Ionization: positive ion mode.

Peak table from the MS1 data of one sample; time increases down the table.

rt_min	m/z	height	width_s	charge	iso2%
2.38	186.960	2.0e1	4	-	-
2.38	130.051	6.1e0	4	-	-
2.38	140.981	3.0e0	3	-	-
2.38	341.079	2.0e0	4	-	-
2.39	144.983	3.0e0	4	-	-
2.40	102.095	3.0e0	3	-	-
2.42	203.039	2.0e0	4	-	-
2.43	114.974	1.5e1	6	-	-
2.43	110.020	9.1e0	2	-	-
2.43	149.951	5.1e0	5	-	-
2.44	115.965	7.6e0	4	-	-
2.46	138.057	6.1e0	2	-	-
2.47	186.963	1.8e1	6	-	-
2.47	100.509	8.0e0	3	-	-
2.49	145.937	1.9e1	8	-	-
2.51	116.074	1.5e1	4	-	-
2.52	102.011	7.1e0	4	-	-
2.52	171.026	6.0e0	3	-	-
2.54	110.018	5.1e0	5	-	-
2.54	113.012	4.1e0	4	-	-
2.55	186.957	1.9e1	3	-	-
2.55	107.046	4.1e0	5	-	-
2.56	139.024	7.7e0	6	-	-
2.56	127.047	3.0e0	5	-	-
2.58	111.020	1.5e1	18	-	-
2.60	130.009	6.1e0	4	-	-
2.60	745.387	6.1e0	2	-	-
2.60	110.022	4.1e0	4	-	-
2.64	169.976	7.8e0	5	-	-
2.64	115.963	7.1e0	5	-	-
2.65	132.101	5.1e0	5	-	-
2.66	195.126	1.5e1	4	-	-
2.66	449.234	3.0e0	4	-	-
2.66	115.967	1.4e1	3	-	-
2.66	112.019	9.2e0	7	-	-
2.66	106.990	3.0e0	4	-	-
2.68	145.929	1.2e1	5	-	-
2.69	186.964	2.7e1	3	-	-
2.69	158.009	1.6e1	9	-	-
2.71	106.990	3.0e0	4	-	-
2.71	114.973	1.1e1	4	-	-
2.74	117.935	5.1e0	8	-	-
2.75	158.003	1.4e1	5	-	-
2.75	112.022	8.4e0	3	-	-
2.76	128.951	2.8e1	4	-	-
2.76	111.991	1.0e1	5	-	-
2.77	140.967	4.1e0	4	-	-
2.79	720.180	7.1e0	3	-	-
2.79	137.967	3.2e0	5	-	-
2.81	139.021	5.1e0	8	-	-
2.82	114.976	8.8e0	6	-	-
2.82	131.969	6.1e0	4	-	-
2.83	111.986	1.7e1	5	-	-
2.83	126.958	3.0e0	5	-	-
2.85	112.015	6.0e0	8	-	-
2.85	139.992	5.2e0	5	-	-
2.88	110.020	9.1e0	7	-	-
2.88	111.026	2.2e1	6	-	-
2.88	116.078	2.0e0	7	-	-
2.89	115.968	8.8e0	6	-	-
2.90	573.123	2.0e0	4	-	-
2.91	156.967	7.1e0	7	-	-
2.91	143.037	4.1e0	3	-	-
2.92	158.005	1.8e1	4	-	-
2.93	484.139	2.0e0	4	-	-
2.94	117.093	3.0e0	3	-	-
2.97	110.014	5.1e0	4	-	-
2.98	186.962	2.2e1	4	-	-
2.98	111.983	1.1e1	5	-	-
2.99	100.507	6.1e0	4	-	-
2.99	258.898	3.0e0	6	-	-
3.00	124.958	5.1e0	5	-	-
3.02	208.948	4.1e0	3	-	-
3.04	110.023	1.0e1	8	-	-
3.06	102.512	2.0e0	4	-	-
3.07	141.957	3.6e1	4	-	-
3.07	101.059	5.1e0	4	-	-
3.07	281.057	5.1e0	4	-	-
3.07	139.002	3.0e0	5	-	-
3.08	114.971	1.0e1	5	-	-
3.09	186.960	2.7e1	7	-	-
3.09	156.970	8.1e0	6	-	-
3.09	169.974	6.1e0	3	-	-
3.09	758.178	4.1e0	4	-	-
3.10	145.933	1.0e1	5	-	-
3.10	115.968	7.4e0	8	-	-
3.10	143.035	5.1e0	7	-	-
3.11	229.159	2.1e1	4	-	-
3.13	100.508	8.1e0	3	-	-
3.16	112.962	8.1e0	4	-	-
3.16	210.938	2.0e0	5	-	-
3.17	102.015	8.5e0	3	-	-
3.19	114.972	1.0e1	6	-	-
3.20	192.072	2.2e1	4	-	-
3.20	322.106	3.0e0	4	-	-
3.20	115.964	9.5e0	3	-	-
3.21	117.928	4.1e0	4	-	-
3.21	424.229	3.0e0	4	-	-
3.22	406.145	3.5e1	4	-	-
3.22	186.964	2.5e1	7	-	-
3.22	143.961	3.0e0	3	-	-
3.23	483.051	2.4e1	4	-	-
3.23	831.123	7.1e0	4	-	-
3.23	100.013	3.0e0	4	-	-
3.24	112.017	8.1e0	8	-	-
3.25	182.964	7.1e0	3	-	-
3.26	111.991	1.2e1	3	-	-
3.26	447.206	2.0e0	6	-	-
3.26	139.993	5.5e0	12	-	-
3.27	110.021	9.1e0	8	-	-
3.29	145.934	1.2e1	5	-	-
3.30	129.045	4.3e0	4	-	-
3.31	125.972	2.0e0	4	-	-
3.32	149.029	5.1e0	4	-	-
3.32	128.957	3.4e1	4	-	-
3.33	102.011	7.2e0	4	-	-
3.33	258.877	5.1e0	6	-	-
3.34	156.972	6.9e0	4	-	-
3.34	191.153	6.6e0	3	-	-
3.35	130.967	3.7e1	4	-	-
3.35	186.961	2.9e1	5	-	-
3.36	130.013	6.2e0	7	-	-
3.36	124.965	5.1e0	4	-	-
3.37	145.929	9.4e0	4	-	-
3.37	143.965	8.1e0	5	-	-
3.37	117.936	7.0e0	4	-	-
3.37	601.193	6.1e0	5	-	-
3.37	464.177	2.6e1	3	-	-
3.37	116.970	4.1e0	5	-	-
3.42	110.018	1.0e1	5	-	-
3.42	186.959	2.5e1	4	-	-
3.43	112.960	1.1e1	3	-	-
3.45	100.515	5.1e0	5	-	-
3.45	102.095	4.1e0	3	-	-
3.46	159.966	1.0e1	8	-	-
3.47	185.990	3.9e0	2	-	-
3.48	112.963	9.1e0	3	-	-
3.48	581.158	8.1e0	5	-	-
3.48	100.510	7.1e0	3	-	-
3.48	149.022	3.0e0	4	-	-
3.49	208.946	6.1e0	5	-	-
3.50	158.008	1.6e1	2	-	-
3.50	344.178	4.1e0	2	-	-
3.51	154.992	1.4e1	5	-	-
3.52	128.953	3.4e1	12	-	-
3.52	489.260	4.1e0	3	-	-
3.52	195.917	3.0e0	3	-	-
3.53	613.172	9.1e0	4	-	-
3.53	143.964	6.1e0	2	-	-
3.53	102.094	5.1e0	6	-	-
3.53	179.008	2.0e0	4	-	-
3.54	112.016	9.1e0	5	-	-
3.54	110.021	8.1e0	6	-	-
3.55	743.218	2.6e1	4	-	-
3.55	347.140	2.5e1	3	-	-
3.55	139.955	3.0e0	4	-	-
3.56	139.989	5.5e0	5	-	-
3.56	143.040	3.0e0	5	-	-
3.57	438.194	3.5e1	4	-	-
3.57	457.120	1.0e1	5	-	-
3.57	223.986	2.0e0	4	-	-
3.58	143.959	1.1e1	5	-	-
3.58	102.013	3.0e0	3	-	-
3.59	115.966	9.1e0	4	-	-
3.59	154.996	9.1e0	5	-	-
3.59	145.931	9.1e0	3	-	-
3.59	925.657	1.0e1	3	-	-
3.60	111.523	3.0e0	3	-	-
3.60	310.050	3.0e0	5	-	-
3.60	223.986	2.0e0	4	-	-
3.61	193.942	2.0e0	6	-	-
3.63	112.968	8.1e0	6	-	-
3.63	514.030	2.0e0	4	-	-
3.64	100.509	1.0e1	15	-	-
3.64	439.203	8.1e0	4	-	-
3.64	145.054	5.1e0	4	-	-
3.64	547.126	5.2e0	3	-	-
3.66	444.216	2.0e1	3	-	-
3.67	141.963	3.3e1	17	-	-
3.69	147.045	1.2e1	2	-	-
3.69	117.939	6.1e0	6	-	-
3.70	171.998	9.1e0	7	-	-
3.70	141.013	3.0e0	3	-	-
3.70	773.226	2.8e1	4	-	-
3.70	419.188	6.1e0	3	-	-
3.71	111.983	1.3e1	4	-	-
3.73	111.020	2.6e1	27	-	-
3.73	112.015	9.9e0	5	-	-
3.75	145.929	1.2e1	4	-	-
3.75	453.222	7.6e0	4	-	-
3.75	785.149	3.0e0	4	-	-
3.75	100.506	7.1e0	5	-	-
3.76	186.964	2.6e1	4	-	-
3.76	130.013	5.1e0	5	-	-
3.78	609.115	3.5e1	5	-	-
3.78	112.958	1.2e1	7	-	-
3.79	683.083	2.7e1	4	-	-
3.79	585.803	1.8e1	2	-	-
3.79	339.051	1.3e1	3	-	-
3.79	102.019	9.1e0	7	-	-
